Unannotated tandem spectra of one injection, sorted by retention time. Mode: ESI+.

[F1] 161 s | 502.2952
137.0602 | 60;
179.0709 | 16;
225.1332 | 17;
236.1285 | 100;
237.1291 | 20;
250.1454 | 20;
306.2175 | 60;
307.2132 | 32;
325.1746 | 21;
486.2555 | 21

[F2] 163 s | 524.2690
212.0326 | 6;
213.1206 | 8;
256.0456 | 6;
281.0523 | 7;
312.1977 | 7;
380.2860 | 6;
431.2816 | 6;
502.3070 | 7;
521.9271 | 8;
524.2712 | 100

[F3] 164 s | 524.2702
169.1411 | 12;
177.0545 | 9;
187.0223 | 9;
187.1096 | 9;
218.0058 | 8;
277.9900 | 8;
346.8760 | 9;
472.8922 | 10;
484.8560 | 8;
524.2758 | 100

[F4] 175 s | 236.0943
162.0556 | 100;
163.0573 | 11;
168.0287 | 4;
169.0116 | 5;
172.9542 | 4;
190.0508 | 44;
194.9839 | 4;
208.9226 | 5;
231.9674 | 4;
236.0947 | 10

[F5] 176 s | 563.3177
214.1202 | 21;
258.1708 | 12;
285.1538 | 25;
300.1733 | 11;
350.2209 | 11;
367.2142 | 12;
371.2405 | 13;
398.2361 | 17;
414.4751 | 12;
563.3159 | 100

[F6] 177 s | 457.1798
136.0763 | 17;
140.0702 | 9;
164.0737 | 20;
276.9768 | 8;
289.0969 | 7;
306.2046 | 8;
306.9595 | 8;
314.0919 | 10;
332.0988 | 100;
333.1066 | 10

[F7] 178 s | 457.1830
164.0705 | 21;
220.0767 | 11;
235.0754 | 11;
327.0153 | 11;
332.0994 | 100;
333.1047 | 22;
348.2020 | 13;
454.2012 | 13;
455.1892 | 14;
455.2266 | 17

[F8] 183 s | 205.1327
85.0625 | 2;
165.1192 | 2;
166.0492 | 2;
178.0596 | 2;
178.1207 | 16;
183.0723 | 2;
195.0228 | 2;
196.1345 | 4;
199.9675 | 2;
205.1335 | 100

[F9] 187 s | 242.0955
137.0598 | 22;
138.0658 | 6;
160.9945 | 4;
192.0327 | 4;
197.0140 | 4;
205.0916 | 7;
209.1029 | 4;
219.0125 | 5;
229.0833 | 6;
242.0958 | 100

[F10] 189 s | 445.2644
137.0597 | 52;
138.0613 | 6;
179.0684 | 12;
250.1458 | 81;
251.1511 | 14;
252.1461 | 5;
267.1709 | 100;
268.1784 | 10;
286.1026 | 5;
347.8185 | 6

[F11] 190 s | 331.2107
144.9261 | 3;
149.0599 | 13;
166.0855 | 3;
183.1118 | 3;
190.0178 | 2;
232.0188 | 3;
280.1531 | 3;
307.6778 | 3;
329.1956 | 11;
331.2100 | 100

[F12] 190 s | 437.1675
86.0970 | 28;
181.0486 | 56;
262.0630 | 29;
306.0565 | 30;
314.1826 | 32;
348.0794 | 34;
378.0996 | 100;
379.1027 | 40;
420.1524 | 81;
421.1479 | 38

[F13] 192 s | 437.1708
122.0697 | 8;
187.1464 | 13;
264.0302 | 10;
336.8553 | 9;
349.0710 | 20;
378.0964 | 52;
379.0967 | 13;
420.1396 | 36;
421.1527 | 8;
437.1753 | 100

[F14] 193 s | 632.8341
136.0773 | 14;
187.1423 | 15;
215.1413 | 14;
226.1179 | 23;
229.1557 | 100;
230.1555 | 22;
231.1660 | 10;
300.1904 | 10;
328.3288 | 11;
484.2419 | 9

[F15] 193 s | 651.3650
198.0904 | 40;
264.1223 | 80;
282.1349 | 70;
337.1100 | 71;
341.1959 | 50;
359.1991 | 100;
592.3977 | 79;
593.3907 | 49;
645.5657 | 46;
651.3555 | 52

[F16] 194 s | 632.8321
124.1150 | 9;
187.1448 | 19;
198.1221 | 10;
215.1401 | 17;
226.1175 | 26;
229.1545 | 100;
230.1611 | 20;
310.9036 | 10;
387.1078 | 10;
632.8372 | 12

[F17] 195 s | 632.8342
136.0760 | 9;
186.0686 | 7;
187.1415 | 18;
229.1565 | 100;
264.1411 | 8;
405.4385 | 8;
407.1409 | 10;
579.9357 | 8;
585.1378 | 9;
604.2589 | 8

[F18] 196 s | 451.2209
89.0642 | 10;
140.0714 | 13;
188.1715 | 11;
222.8030 | 11;
227.1725 | 13;
229.1250 | 10;
269.1067 | 10;
286.1385 | 17;
314.1506 | 10;
451.2207 | 100

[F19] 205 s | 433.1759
134.1016 | 15;
187.0848 | 10;
245.9620 | 8;
300.1806 | 8;
316.9930 | 9;
325.3052 | 8;
366.4394 | 11;
385.2368 | 13;
407.2707 | 9;
433.1787 | 100

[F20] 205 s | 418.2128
190.9583 | 7;
221.1082 | 11;
233.1102 | 9;
234.0964 | 7;
235.1277 | 18;
249.1406 | 15;
294.1371 | 100;
295.1375 | 31;
416.1951 | 8;
418.2173 | 71

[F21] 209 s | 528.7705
114.0970 | 10;
212.0436 | 8;
224.0131 | 7;
272.0503 | 7;
341.3030 | 9;
457.1895 | 9;
520.2631 | 7;
520.7762 | 7;
520.8029 | 7;
528.7674 | 100

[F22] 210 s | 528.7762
86.0970 | 6;
133.0504 | 5;
161.1230 | 7;
203.1423 | 11;
283.1258 | 5;
295.1000 | 5;
416.3639 | 9;
454.0160 | 5;
526.2568 | 6;
528.7712 | 100

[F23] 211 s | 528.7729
86.0960 | 7;
163.0590 | 9;
180.1000 | 4;
405.7124 | 5;
406.0093 | 5;
417.3706 | 5;
429.2150 | 7;
450.9951 | 5;
525.7534 | 11;
528.7719 | 100

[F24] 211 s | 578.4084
168.1410 | 9;
218.9902 | 14;
255.2082 | 9;
355.0036 | 9;
365.8406 | 10;
427.0143 | 10;
539.0377 | 10;
554.2813 | 10;
561.3931 | 14;
578.4117 | 100

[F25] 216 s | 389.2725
159.1158 | 16;
199.1467 | 16;
225.1658 | 20;
245.1558 | 13;
335.2365 | 30;
353.2540 | 100;
354.2531 | 28;
371.2573 | 80;
372.2662 | 18;
387.2330 | 77

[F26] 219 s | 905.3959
208.0359 | 6;
245.1050 | 6;
336.7332 | 6;
340.0649 | 7;
440.1807 | 6;
542.6653 | 6;
597.2207 | 7;
605.0202 | 6;
624.4305 | 6;
905.3972 | 100

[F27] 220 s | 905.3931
187.1055 | 18;
217.0814 | 7;
304.2658 | 8;
584.2320 | 8;
597.1566 | 8;
743.0823 | 9;
771.9105 | 8;
900.9753 | 8;
903.3882 | 16;
905.3949 | 100

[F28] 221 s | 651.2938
201.0581 | 12;
213.0534 | 11;
303.0636 | 11;
336.0983 | 11;
337.1062 | 100;
338.1100 | 11;
367.1039 | 13;
385.1332 | 35;
386.1372 | 12;
558.1098 | 10

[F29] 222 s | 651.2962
159.1192 | 10;
263.1401 | 11;
267.1191 | 9;
337.1104 | 100;
337.1853 | 10;
338.1078 | 15;
367.1181 | 20;
385.1293 | 10;
638.7798 | 10;
648.3525 | 13

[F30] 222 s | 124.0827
84.9544 | 96;
84.9973 | 100;
102.9653 | 74;
105.0434 | 70

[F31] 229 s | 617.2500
243.9365 | 39;
245.9391 | 52;
247.9385 | 47;
274.9312 | 43;
287.9508 | 51;
289.9469 | 41;
290.9278 | 51;
373.9704 | 39;
393.9742 | 41;
540.0104 | 100

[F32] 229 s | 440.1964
121.0818 | 9;
140.9971 | 12;
145.0279 | 24;
177.0558 | 100;
178.0579 | 16;
279.0150 | 10;
317.0934 | 13;
324.0983 | 11;
340.1436 | 10;
344.1622 | 15

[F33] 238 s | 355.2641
121.1036 | 14;
145.1001 | 9;
155.0602 | 9;
159.1169 | 10;
187.1445 | 10;
197.0891 | 9;
199.1461 | 13;
201.1659 | 11;
215.1833 | 10;
355.2667 | 100

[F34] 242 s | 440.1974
118.0372 | 10;
134.0303 | 10;
174.0318 | 12;
177.0552 | 100;
178.0587 | 14;
210.0470 | 10;
267.1775 | 11;
301.1581 | 13;
410.3634 | 11;
414.8865 | 14

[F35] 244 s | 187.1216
111.0830 | 7;
128.0597 | 9;
132.0913 | 7;
136.9531 | 9;
140.0029 | 9;
156.9738 | 7;
159.0091 | 7;
163.1168 | 16;
181.1260 | 6;
187.1212 | 100

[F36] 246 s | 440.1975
145.0289 | 38;
146.0279 | 7;
177.0560 | 100;
178.0607 | 16;
196.9709 | 8;
219.0791 | 7;
265.1727 | 9;
272.0975 | 7;
307.0958 | 8;
325.1066 | 20

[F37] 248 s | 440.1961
145.0287 | 7;
177.0263 | 5;
177.0556 | 100;
178.0588 | 20;
183.1148 | 6;
261.0640 | 7;
281.1704 | 6;
284.1406 | 5;
308.0660 | 14;
401.2961 | 5

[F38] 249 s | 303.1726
156.0634 | 8;
183.1028 | 8;
188.9838 | 8;
199.1072 | 10;
215.1441 | 10;
228.1338 | 8;
243.1539 | 16;
244.1518 | 13;
245.0695 | 8;
303.1742 | 100

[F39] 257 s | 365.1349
124.0811 | 10;
214.1993 | 12;
281.1413 | 12;
292.0592 | 12;
295.2060 | 10;
304.1437 | 10;
307.1379 | 10;
310.2126 | 12;
341.6635 | 11;
365.1387 | 100

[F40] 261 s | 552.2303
395.2267 | 17;
413.2384 | 34;
414.2443 | 10;
431.2462 | 14;
493.1900 | 19;
494.1995 | 13;
511.2049 | 37;
512.2040 | 11;
529.2169 | 100;
530.2188 | 23

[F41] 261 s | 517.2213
142.9403 | 100;
203.0849 | 6;
208.1131 | 8;
210.1403 | 8;
291.0080 | 7;
361.0841 | 7;
368.6525 | 8;
385.3950 | 9;
514.3872 | 7;
517.2205 | 58

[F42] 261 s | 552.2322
395.2285 | 11;
413.2396 | 46;
414.2426 | 9;
431.2479 | 25;
432.2519 | 11;
493.1932 | 23;
511.2037 | 34;
529.2161 | 100;
530.2216 | 26;
531.2064 | 11

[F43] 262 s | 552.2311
395.2279 | 27;
413.2372 | 43;
414.2412 | 12;
431.2482 | 19;
493.1880 | 19;
494.1978 | 13;
511.2043 | 40;
512.2008 | 15;
529.2147 | 100;
530.2180 | 37

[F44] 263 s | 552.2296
395.2260 | 14;
413.2373 | 30;
414.2392 | 16;
431.2491 | 15;
493.1937 | 14;
511.2067 | 23;
512.2180 | 7;
529.2159 | 100;
530.2144 | 14;
531.2184 | 7

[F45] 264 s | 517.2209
142.9041 | 13;
142.9403 | 100;
143.9393 | 13;
252.0539 | 12;
357.2866 | 26;
370.3078 | 18;
445.9469 | 15;
457.4999 | 12;
482.3012 | 15;
517.2236 | 75

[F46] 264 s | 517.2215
142.9399 | 100;
160.9554 | 16;
162.1166 | 16;
177.0271 | 10;
229.0579 | 10;
288.1563 | 12;
337.1171 | 18;
357.2768 | 14;
453.6627 | 11;
517.2185 | 57

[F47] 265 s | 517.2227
142.9395 | 100;
160.9540 | 9;
225.1881 | 10;
357.2725 | 12;
423.2397 | 11;
428.6519 | 10;
457.0240 | 15;
514.3790 | 13;
515.1423 | 11;
517.2184 | 91

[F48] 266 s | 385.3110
149.1307 | 19;
159.1138 | 16;
187.1522 | 24;
199.1482 | 19;
241.1951 | 18;
255.2124 | 13;
324.6897 | 13;
350.3004 | 13;
367.2987 | 16;
385.3163 | 100

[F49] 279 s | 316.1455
125.9396 | 13;
149.0603 | 100;
150.0670 | 19;
180.1030 | 56;
194.0530 | 11;
222.0461 | 12;
240.0575 | 29;
258.0656 | 13;
303.0199 | 12;
303.1704 | 29

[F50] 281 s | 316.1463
76.0378 | 9;
105.0368 | 10;
149.0587 | 100;
180.1041 | 48;
204.0352 | 10;
210.0447 | 11;
214.0798 | 11;
246.1463 | 10;
273.1357 | 10;
303.1637 | 10

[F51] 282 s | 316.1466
95.0947 | 10;
125.1359 | 18;
149.0616 | 100;
150.0620 | 11;
180.1044 | 25;
240.0637 | 23;
245.2269 | 10;
263.2362 | 13;
281.2550 | 28;
303.1790 | 14

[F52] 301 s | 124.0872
81.0340 | 3;
107.0608 | 4;
124.0889 | 100

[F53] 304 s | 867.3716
438.1938 | 8;
453.1652 | 100;
454.1754 | 23;
455.1727 | 14;
456.1753 | 7

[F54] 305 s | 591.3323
180.1064 | 27;
254.0937 | 7;
271.8535 | 9;
289.1383 | 7;
343.1675 | 100;
344.1793 | 25;
359.0189 | 8;
438.1964 | 9;
464.2198 | 13;
467.2467 | 11

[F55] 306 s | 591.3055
269.1287 | 8;
343.1685 | 100;
344.1718 | 14;
345.1749 | 11;
464.2173 | 10;
486.0393 | 8;
491.9305 | 8;
552.1823 | 7;
570.3198 | 8;
589.2888 | 13

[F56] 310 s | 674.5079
116.0707 | 35;
117.0947 | 79;
184.0736 | 34;
238.1635 | 34;
268.1113 | 45;
432.3891 | 37;
437.1884 | 53;
438.1877 | 43;
525.1744 | 35;
674.5026 | 100

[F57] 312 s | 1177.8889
339.2733 | 6;
357.2809 | 100;
358.2863 | 25;
359.2818 | 7;
375.2916 | 7;
785.5930 | 30;
786.5984 | 18

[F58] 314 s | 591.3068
94.9937 | 10;
333.1835 | 10;
334.1985 | 9;
338.0927 | 9;
343.1672 | 100;
344.1714 | 25;
362.1530 | 9;
573.3304 | 9;
588.0854 | 11;
589.3089 | 12

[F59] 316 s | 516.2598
82.9458 | 43;
354.2518 | 35;
361.2426 | 36;
447.2390 | 36;
457.3030 | 45;
459.3443 | 94;
461.3503 | 39;
475.3072 | 45;
514.3284 | 52;
516.2606 | 100

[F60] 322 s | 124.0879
83.0578 | 7;
84.9622 | 4;
95.0866 | 3;
124.0867 | 100

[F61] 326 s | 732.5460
117.0923 | 85;
175.1370 | 71;
232.0629 | 44;
263.1212 | 37;
349.2671 | 37;
448.2104 | 46;
555.1624 | 41;
669.5532 | 46;
715.5136 | 55;
732.5381 | 100

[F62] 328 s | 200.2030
88.0758 | 18;
102.0882 | 6;
107.0859 | 9;
154.9618 | 8;
159.0082 | 6;
160.9645 | 12;
163.0770 | 11;
164.0776 | 7;
177.9860 | 8;
200.2040 | 100

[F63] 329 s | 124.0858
84.0430 | 3;
84.9406 | 4;
124.0877 | 100

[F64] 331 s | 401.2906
136.0406 | 10;
170.1082 | 10;
173.0591 | 12;
238.9467 | 10;
249.1429 | 11;
306.0528 | 12;
381.3052 | 14;
383.3398 | 19;
399.3077 | 11;
401.2884 | 100

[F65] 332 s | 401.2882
89.0501 | 8;
133.0621 | 17;
134.0555 | 7;
179.0001 | 7;
276.0938 | 7;
319.9581 | 9;
337.1161 | 8;
359.0166 | 9;
399.3239 | 9;
401.2930 | 100

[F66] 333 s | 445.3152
123.0441 | 15;
166.0919 | 10;
178.0929 | 11;
182.0849 | 19;
224.9882 | 15;
260.0266 | 14;
290.2055 | 11;
380.3561 | 13;
443.3395 | 13;
445.3118 | 100

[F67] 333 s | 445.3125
102.0745 | 14;
145.0033 | 10;
263.2460 | 10;
270.8490 | 12;
290.0775 | 12;
343.0233 | 11;
360.0136 | 11;
404.0534 | 13;
443.2878 | 17;
445.3133 | 100

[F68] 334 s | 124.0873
118.9926 | 3;
124.0877 | 100

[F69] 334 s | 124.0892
83.0517 | 3;
84.0547 | 4;
107.0634 | 3;
120.9786 | 4;
124.0887 | 100

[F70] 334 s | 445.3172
117.0895 | 12;
130.0511 | 14;
140.1194 | 13;
148.0630 | 11;
180.0645 | 11;
361.4317 | 12;
388.0338 | 15;
427.2213 | 14;
443.3467 | 13;
445.3130 | 100

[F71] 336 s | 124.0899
84.9609 | 4;
124.0881 | 100

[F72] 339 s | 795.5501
151.0739 | 4;
184.0751 | 4;
337.1110 | 4;
527.2748 | 4;
538.5194 | 8;
619.4268 | 4;
648.2959 | 6;
692.8181 | 4;
792.6291 | 4;
795.5470 | 100

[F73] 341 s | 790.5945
103.0784 | 18;
131.0736 | 17;
157.0776 | 30;
184.0735 | 35;
337.1863 | 17;
467.2091 | 17;
731.0449 | 19;
774.6781 | 21;
787.0527 | 22;
790.5880 | 100

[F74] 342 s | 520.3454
86.0969 | 9;
125.0025 | 16;
175.1156 | 9;
184.0757 | 100;
185.0802 | 14;
235.0938 | 8;
339.2871 | 13;
350.0375 | 10;
416.0302 | 8;
520.3480 | 24

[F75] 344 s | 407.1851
117.0945 | 9;
143.9957 | 7;
149.0235 | 6;
180.0179 | 7;
287.0300 | 6;
321.0445 | 6;
333.1790 | 7;
379.1802 | 7;
391.3399 | 12;
407.1827 | 100

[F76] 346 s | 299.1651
83.0909 | 10;
100.1142 | 9;
109.1024 | 11;
128.0777 | 8;
137.1316 | 8;
149.1004 | 9;
256.9035 | 11;
282.2831 | 17;
284.2976 | 9;
299.1659 | 100

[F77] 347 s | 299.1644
88.0318 | 12;
111.0874 | 10;
146.9952 | 12;
151.1124 | 10;
189.1624 | 9;
240.1764 | 10;
240.2391 | 11;
244.1480 | 9;
282.2803 | 14;
299.1662 | 100

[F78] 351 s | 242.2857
83.0822 | 66;
100.0743 | 69;
125.0592 | 80;
132.0812 | 60;
167.0713 | 54;
185.0920 | 60;
218.0054 | 60;
218.0971 | 100;
226.0641 | 54;
226.1795 | 66

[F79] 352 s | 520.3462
104.1081 | 24;
105.1121 | 6;
124.9986 | 8;
184.0749 | 100;
185.0757 | 13;
245.0662 | 4;
337.2934 | 4;
520.3458 | 88

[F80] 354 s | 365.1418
138.0549 | 8;
162.9981 | 10;
179.0702 | 10;
212.9202 | 8;
260.1107 | 13;
265.9198 | 9;
358.7181 | 12;
363.1729 | 16;
363.2548 | 14;
365.1378 | 100

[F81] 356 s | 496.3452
125.0003 | 4;
184.0751 | 100;
185.0776 | 11;
313.2771 | 7;
314.2747 | 5;
496.3451 | 60

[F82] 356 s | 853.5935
141.0061 | 4;
177.0252 | 4;
184.0760 | 5;
213.1649 | 4;
322.0391 | 4;
348.8682 | 5;
380.0532 | 4;
501.3451 | 4;
664.3548 | 4;
853.5923 | 100

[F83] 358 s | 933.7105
261.1021 | 9;
319.1953 | 8;
337.2090 | 45;
338.2143 | 7;
343.2255 | 10;
355.2187 | 100;
356.2207 | 20;
373.2298 | 11;
635.4611 | 90;
636.4627 | 36

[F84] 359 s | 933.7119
319.1926 | 6;
337.2107 | 37;
338.2130 | 11;
355.2162 | 100;
356.2217 | 10;
373.2258 | 7;
375.2353 | 6;
635.4617 | 86;
636.4639 | 35;
637.4616 | 10

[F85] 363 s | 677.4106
88.0499 | 13;
184.0749 | 13;
186.0757 | 8;
538.5412 | 14;
551.9988 | 7;
607.0594 | 7;
608.9598 | 8;
625.0078 | 7;
675.5325 | 8;
677.4118 | 100

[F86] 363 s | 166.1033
84.9391 | 6;
84.9601 | 19;
95.0867 | 6;
102.9716 | 15;
107.0590 | 6;
124.0879 | 100;
125.0734 | 7;
143.9978 | 8;
148.0901 | 12;
166.1009 | 75

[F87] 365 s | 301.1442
97.1066 | 8;
107.0659 | 7;
175.1103 | 7;
185.1146 | 7;
242.2898 | 11;
263.2410 | 12;
283.1902 | 8;
285.2102 | 7;
299.0884 | 9;
301.1431 | 100

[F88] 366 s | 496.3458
86.0945 | 5;
104.1075 | 20;
124.9982 | 8;
184.0756 | 66;
185.0770 | 4;
313.2720 | 5;
478.3421 | 3;
496.3425 | 100

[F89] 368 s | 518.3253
86.0983 | 12;
104.1088 | 80;
177.0369 | 12;
184.0733 | 36;
376.1792 | 13;
459.2516 | 100;
460.2560 | 16;
515.3189 | 97;
516.3262 | 51;
518.3286 | 86

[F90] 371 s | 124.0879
83.0613 | 2;
124.0880 | 100

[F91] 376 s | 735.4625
104.1089 | 6;
184.0729 | 10;
185.0055 | 7;
256.0823 | 7;
271.1277 | 6;
381.3111 | 6;
393.9038 | 6;
585.0985 | 6;
689.4585 | 7;
735.4608 | 100

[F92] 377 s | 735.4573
106.0321 | 11;
184.0689 | 9;
230.1595 | 10;
305.2682 | 9;
374.2552 | 10;
509.2426 | 9;
628.2456 | 8;
645.7767 | 12;
689.4543 | 14;
735.4569 | 100

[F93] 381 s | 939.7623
321.2145 | 9;
339.2259 | 42;
345.2459 | 11;
357.2347 | 34;
375.2502 | 16;
376.2447 | 6;
639.3958 | 6;
639.4906 | 100;
640.4923 | 20;
641.4913 | 14

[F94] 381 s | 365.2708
85.1018 | 3;
86.1012 | 2;
160.0499 | 2;
174.0853 | 2;
195.1257 | 1;
203.9349 | 2;
255.0340 | 2;
291.3344 | 2;
323.2585 | 2;
365.2697 | 100

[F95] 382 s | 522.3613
104.1082 | 45;
125.0009 | 14;
184.0753 | 78;
185.0768 | 14;
339.3018 | 4;
341.3128 | 7;
345.2455 | 4;
421.2761 | 4;
504.3528 | 4;
522.3636 | 100

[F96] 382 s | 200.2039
83.0872 | 6;
99.0790 | 6;
113.9632 | 5;
122.9181 | 5;
146.0047 | 8;
163.1302 | 6;
200.2017 | 100

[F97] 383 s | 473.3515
119.0925 | 5;
149.1334 | 7;
168.0417 | 7;
200.9570 | 11;
319.6852 | 5;
321.2221 | 11;
339.2318 | 6;
345.2509 | 8;
403.8275 | 5;
473.3498 | 100

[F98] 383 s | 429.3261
117.9554 | 4;
149.1351 | 4;
151.1105 | 4;
211.0556 | 4;
228.9675 | 4;
243.0832 | 4;
309.1916 | 4;
394.2949 | 5;
427.2420 | 5;
429.3237 | 100

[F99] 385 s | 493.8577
104.1082 | 33;
105.1117 | 12;
136.0494 | 10;
184.0763 | 100;
353.3121 | 13;
388.4301 | 11;
407.0783 | 13;
426.0823 | 10;
464.3033 | 12;
478.3501 | 11

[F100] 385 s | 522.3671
87.0935 | 5;
104.1096 | 37;
125.0000 | 20;
133.0896 | 5;
184.0758 | 100;
339.2975 | 5;
340.2841 | 5;
341.3112 | 8;
375.2534 | 6;
504.3468 | 13

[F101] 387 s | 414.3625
85.0272 | 7;
86.0947 | 16;
101.0755 | 8;
132.1039 | 84;
345.2397 | 13;
350.3495 | 20;
351.3464 | 11;
396.3500 | 100;
397.3577 | 31;
398.3526 | 11

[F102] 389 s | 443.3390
182.0824 | 23;
189.1673 | 8;
190.0034 | 10;
190.0238 | 8;
308.1392 | 8;
314.2205 | 9;
380.2541 | 7;
398.2794 | 8;
409.3047 | 7;
443.3386 | 100

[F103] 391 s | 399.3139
85.0295 | 16;
89.0401 | 8;
141.1341 | 7;
283.3081 | 7;
310.3202 | 7;
343.2237 | 10;
371.2501 | 8;
374.2402 | 6;
384.2944 | 7;
399.3141 | 100

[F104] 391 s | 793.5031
141.0893 | 10;
177.1164 | 10;
186.2118 | 10;
342.3059 | 11;
383.0811 | 11;
511.8573 | 11;
747.4783 | 27;
748.4822 | 11;
790.6246 | 11;
793.5079 | 100

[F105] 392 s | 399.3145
81.0722 | 12;
85.0279 | 16;
123.1237 | 8;
127.1163 | 7;
188.0407 | 7;
227.1318 | 7;
297.2528 | 6;
358.7673 | 5;
379.3199 | 6;
399.3148 | 100

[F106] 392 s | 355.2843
171.0237 | 7;
185.0106 | 6;
216.9227 | 6;
251.1273 | 6;
283.1412 | 6;
315.1596 | 6;
316.9341 | 7;
331.3013 | 10;
353.2658 | 8;
355.2852 | 100

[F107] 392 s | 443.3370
83.1015 | 7;
124.1207 | 6;
136.0802 | 7;
165.0918 | 17;
182.0862 | 9;
183.0817 | 8;
279.2361 | 8;
406.7860 | 9;
421.8203 | 7;
443.3406 | 100

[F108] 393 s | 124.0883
74.9333 | 1;
83.0632 | 1;
84.9618 | 2;
107.0613 | 2;
124.0882 | 100

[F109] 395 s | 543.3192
127.0364 | 9;
177.1224 | 10;
244.9266 | 8;
313.2761 | 7;
321.2583 | 8;
345.2469 | 7;
410.0696 | 7;
497.3230 | 7;
500.0083 | 9;
543.3199 | 100

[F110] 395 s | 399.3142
88.0396 | 4;
176.0081 | 4;
178.9968 | 4;
262.2265 | 4;
266.8990 | 5;
314.6844 | 5;
336.8375 | 5;
357.7473 | 6;
397.3453 | 6;
399.3116 | 100

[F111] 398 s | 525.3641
184.0743 | 41;
184.1146 | 10;
260.0573 | 10;
327.2039 | 9;
341.3078 | 14;
342.3074 | 8;
421.2792 | 14;
509.4263 | 9;
522.3664 | 31;
525.3615 | 100

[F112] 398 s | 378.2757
89.0594 | 32;
93.0719 | 12;
102.0640 | 10;
195.1234 | 9;
203.1769 | 9;
313.2827 | 10;
317.2979 | 9;
335.1780 | 9;
340.0592 | 15;
378.2760 | 100

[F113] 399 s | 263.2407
81.0700 | 20;
95.0795 | 13;
180.1591 | 15;
203.1825 | 12;
213.8559 | 13;
223.1257 | 10;
240.9495 | 12;
245.2349 | 13;
246.2336 | 18;
263.2419 | 100

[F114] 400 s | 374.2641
81.0688 | 11;
95.0860 | 23;
109.1047 | 9;
149.1291 | 12;
151.1541 | 10;
243.1465 | 16;
245.2281 | 11;
263.2429 | 55;
337.2102 | 27;
374.2601 | 100

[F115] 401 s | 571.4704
89.0614 | 29;
133.0882 | 42;
177.1164 | 16;
283.1923 | 13;
313.2749 | 19;
337.1063 | 13;
371.2337 | 100;
372.2331 | 19;
569.3468 | 14;
571.4689 | 33

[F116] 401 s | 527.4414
89.0630 | 22;
106.0490 | 15;
133.0723 | 12;
133.0857 | 14;
327.2059 | 100;
341.3048 | 16;
509.4113 | 14;
525.3603 | 32;
525.8568 | 12;
527.4476 | 19

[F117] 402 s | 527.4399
89.0613 | 39;
133.0870 | 17;
177.1153 | 19;
327.2079 | 100;
328.2097 | 12;
341.3128 | 24;
354.3033 | 13;
509.4239 | 13;
525.3505 | 13;
527.4441 | 11

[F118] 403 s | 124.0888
123.0927 | 3;
123.7219 | 2;
124.0391 | 5;
124.0880 | 100;
124.4708 | 2

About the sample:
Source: Homo sapiens
Instrument: impact
This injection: method: C18 reverse phase, ESI positive, Maxis Impact HD; extract: ethanol-water (9:1); time: day 18; material: feces; clinical group: healthy
Title: Malawi Legume Study
Keywords: Stool, metabolomics
